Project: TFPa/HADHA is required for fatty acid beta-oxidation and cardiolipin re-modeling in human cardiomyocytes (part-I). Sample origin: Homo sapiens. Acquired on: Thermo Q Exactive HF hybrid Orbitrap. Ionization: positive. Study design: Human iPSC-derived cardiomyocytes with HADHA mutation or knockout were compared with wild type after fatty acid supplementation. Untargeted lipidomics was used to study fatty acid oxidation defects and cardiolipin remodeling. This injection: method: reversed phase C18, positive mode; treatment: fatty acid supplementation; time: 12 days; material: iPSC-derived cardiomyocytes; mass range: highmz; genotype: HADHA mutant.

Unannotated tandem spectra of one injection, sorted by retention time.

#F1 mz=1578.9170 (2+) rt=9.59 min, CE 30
+++ 40-100%: [304.1985; 902.4307; 1520.9281; 1578.9141]
++ 10-40%: [165.2965; 278.9406; 458.6785; 558.5511; 599.2079; 901.4293; 1067.7610]

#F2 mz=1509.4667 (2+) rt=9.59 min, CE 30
+++ 40-100%: [278.9404; 304.2191; 901.4271; 1519.9696; 1520.9458]
++ 10-40%: [198.9739; 296.9533; 599.2128; 601.5151; 621.2047; 710.2825; 897.4645; 1457.2671; 1497.9557]

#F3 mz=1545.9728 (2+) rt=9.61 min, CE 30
+++ 40-100%: [901.4239; 927.4464; 1545.9799]
++ 10-40%: [105.0197; 277.1696; 278.9400; 300.9235; 304.2260; 403.1522; 597.1952; 621.1987; 625.2263; 1939.8936]
+ 0-10%: [899.3943]

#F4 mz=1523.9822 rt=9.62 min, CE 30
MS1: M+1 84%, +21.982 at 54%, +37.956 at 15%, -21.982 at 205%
+++ 40-100%: [198.9748; 278.9408; 1523.9875]
++ 10-40%: [81.0698; 95.0858; 296.9493; 304.2157; 461.2117; 463.2179; 601.5247; 627.5309; 897.4543; 923.4688]
+ 0-10%: [908.5790]

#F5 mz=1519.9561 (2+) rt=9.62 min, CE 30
+++ 40-100%: [599.2146; 901.4355; 1519.9552]
++ 10-40%: [278.9401; 304.2121; 463.2231; 597.1954; 621.1942; 899.4073]
+ 0-10%: [300.9214; 461.2035; 619.1766; 973.2043; 2765.7021]

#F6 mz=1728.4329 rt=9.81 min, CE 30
+++ 40-100%: [875.7054; 876.7166]
++ 10-40%: [304.1952; 901.7247; 902.7203]
+ 0-10%: [79.0210; 107.0848; 172.3222; 192.6177; 425.0846; 713.2299; 849.6912; 1043.6068]

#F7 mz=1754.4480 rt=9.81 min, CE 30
+++ 40-100%: [875.7114; 876.7142; 901.7268; 902.7273]
++ 10-40%: [304.2271; 927.7413]
+ 0-10%: [77.8869; 82.6262; 83.8925; 149.9550; 280.4277; 372.4762; 415.0605; 711.4431]

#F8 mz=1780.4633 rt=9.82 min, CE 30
+++ 40-100%: [901.7261; 902.7289; 928.7274]
++ 10-40%: [304.1856; 304.2239; 875.7051; 876.7067; 927.7331]
+ 0-10%: [171.1996; 358.5578; 374.6687; 711.6086; 1029.2289; 1259.4120]

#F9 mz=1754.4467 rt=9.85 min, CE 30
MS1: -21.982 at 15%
+++ 40-100%: [875.7101; 876.7148; 901.7280; 902.7305]
++ 10-40%: [304.1890]
+ 0-10%: [81.0703; 87.2883; 97.4088; 132.1051; 192.0821; 203.2294; 571.4678; 619.4611; 1063.5663]

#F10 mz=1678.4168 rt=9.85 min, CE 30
+++ 40-100%: [304.1979; 901.7212; 902.7314]
++ 10-40%: [799.6776; 875.7043; 876.7088]
+ 0-10%: [106.5382; 160.6174; 175.6172; 226.5715; 713.2934; 751.2965; 826.7001; 1005.0539]

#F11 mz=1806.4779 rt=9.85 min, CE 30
+++ 40-100%: [901.7233; 902.7278; 927.7392; 928.7473]
++ 10-40%: [304.1858; 304.2242; 711.8749]
+ 0-10%: [74.8223; 139.8693; 369.5974; 430.7959; 779.7386; 1127.5632; 1306.7744]

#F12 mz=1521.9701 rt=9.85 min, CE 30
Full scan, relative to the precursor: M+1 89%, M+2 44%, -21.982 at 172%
+++ 40-100%: [304.2206; 599.2122; 621.1940; 901.4251; 903.4518; 1521.9735]
++ 10-40%: [198.9751; 260.9311; 278.9424; 300.9233; 304.1837; 463.2208; 710.2403]
+ 0-10%: [279.1774]

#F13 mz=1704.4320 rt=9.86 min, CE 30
+++ 40-100%: [901.7177; 902.7268; 927.7339; 928.7412]
++ 10-40%: [78.4813; 81.0699; 172.4698; 304.1943; 826.6886]

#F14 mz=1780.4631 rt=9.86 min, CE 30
+++ 40-100%: [901.7247; 902.7316]
++ 10-40%: [304.2273; 927.7328; 928.7402]
+ 0-10%: [121.1012; 218.4818; 253.4133; 304.1913; 325.4190; 875.7109; 876.7055; 1680.0254; 1721.2620]

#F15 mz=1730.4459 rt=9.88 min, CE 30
+++ 40-100%: [304.2013; 927.7372; 928.7469]
++ 10-40%: [713.1746; 825.6890; 851.6923; 901.7142; 902.7170]
+ 0-10%: [288.3165; 464.2115; 826.6733; 852.7166; 952.4960; 1247.0676]

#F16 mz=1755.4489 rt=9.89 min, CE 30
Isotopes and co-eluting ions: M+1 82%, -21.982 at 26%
+++ 40-100%: [304.1952; 875.7048; 876.7075; 901.7266; 902.7263]
++ 10-40%: [170.0038; 304.2356; 471.9782; 538.6494; 625.3900; 632.1931; 687.8040; 1293.6588; 1567.3335]

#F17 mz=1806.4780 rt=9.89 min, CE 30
+++ 40-100%: [304.2098; 901.7256; 902.7244; 927.7418; 928.7406]
+ 0-10%: [106.1015; 108.9675; 120.9282; 370.7802; 648.8308; 713.1921; 1267.4707; 1430.0267; 1621.6221]

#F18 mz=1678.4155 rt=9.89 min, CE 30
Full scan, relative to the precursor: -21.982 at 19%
+++ 40-100%: [875.7059; 876.7094; 901.7162; 902.7195]
++ 10-40%: [109.3055; 161.7490; 173.7983; 196.1708; 304.1894; 304.2251; 825.7015; 1091.3322; 1184.7286; 1251.1158]

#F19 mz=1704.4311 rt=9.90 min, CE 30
+++ 40-100%: [901.7269; 902.7256]
++ 10-40%: [304.2235; 826.6884; 927.7301; 928.7305; 1325.0658]
+ 0-10%: [97.3030; 107.9956; 203.5612; 285.8250; 797.7354; 876.7114; 1029.8176]

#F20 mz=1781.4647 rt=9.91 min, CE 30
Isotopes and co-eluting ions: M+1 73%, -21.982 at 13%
+++ 40-100%: [304.2029; 901.7239; 902.7272]
++ 10-40%: [875.7024; 876.7042; 928.7349; 977.7342; 978.7572; 1481.2393; 1608.5872]
+ 0-10%: [110.9131; 414.0453]

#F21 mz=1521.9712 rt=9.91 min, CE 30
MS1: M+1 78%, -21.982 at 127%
+++ 40-100%: [463.2180; 599.2133; 901.4171; 903.4409; 1521.9807]
++ 10-40%: [119.0758; 188.2992; 260.9308; 278.9403; 300.9232; 304.2217; 463.5973; 621.1888; 710.1748]

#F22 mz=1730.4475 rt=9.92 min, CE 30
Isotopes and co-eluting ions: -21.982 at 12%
+++ 40-100%: [901.7234; 902.7328; 927.7415; 928.7441]
++ 10-40%: [304.2188; 825.6915; 851.7119; 852.7117]
+ 0-10%: [180.5954; 396.6717; 585.5881; 711.6774; 711.8074; 826.6840]

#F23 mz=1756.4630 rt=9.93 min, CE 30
+++ 40-100%: [927.7397; 928.7401; 953.7506]
++ 10-40%: [304.2202; 710.1315; 851.7092; 901.7258; 954.7570; 1362.2330]
+ 0-10%: [163.1787; 195.2799; 443.3741; 458.0224; 468.9357]

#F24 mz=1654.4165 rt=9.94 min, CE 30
+++ 40-100%: [825.6906; 826.6964; 851.7092; 852.7089]
++ 10-40%: [74.1631; 86.0355; 114.5453; 119.0104; 162.3715; 304.1984; 304.2323; 710.1841; 1148.4338]

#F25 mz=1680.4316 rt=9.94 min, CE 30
+++ 40-100%: [851.7120; 852.7126]
++ 10-40%: [304.2175; 877.7172; 878.7213]
+ 0-10%: [80.2682; 92.3283; 96.1385; 104.9437; 112.5570; 133.0752; 367.4532; 429.1872; 825.6900]

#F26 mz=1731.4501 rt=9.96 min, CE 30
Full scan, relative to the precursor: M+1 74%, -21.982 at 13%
+++ 40-100%: [304.1977; 901.7221; 902.7271; 927.7471; 928.7471]
++ 10-40%: [73.8455; 82.7943; 141.8041; 145.7627; 710.1934; 852.7109; 1272.7670]
+ 0-10%: [185.0979; 304.2332]

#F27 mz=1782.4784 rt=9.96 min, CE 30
+++ 40-100%: [304.2206; 927.7361; 928.7413; 953.7512; 954.7554]
++ 10-40%: [473.1533; 713.1684; 851.7001; 877.7171; 878.7365; 979.7730; 980.7751]
+ 0-10%: [107.7026; 818.7942]

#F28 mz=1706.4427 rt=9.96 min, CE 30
+++ 40-100%: [851.7073; 877.7284]
++ 10-40%: [304.2163; 902.7207]
+ 0-10%: [73.2002; 109.5336; 137.0802; 325.5109; 597.4885; 675.8804; 710.1616; 903.7346]

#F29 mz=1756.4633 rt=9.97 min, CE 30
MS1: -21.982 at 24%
+++ 40-100%: [927.7406; 928.7452]
++ 10-40%: [304.1952; 851.6998; 852.7116; 901.7198; 902.7211; 953.7508; 954.7537]
+ 0-10%: [79.0541; 81.0700; 711.5250; 878.7396; 1003.1337]

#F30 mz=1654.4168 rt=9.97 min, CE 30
+++ 40-100%: [304.2226; 825.6866; 826.6931; 851.7047; 852.7137]
++ 10-40%: [389.3612; 519.5574; 696.4281; 969.9913; 1569.4774]
+ 0-10%: [135.5827; 752.1620]
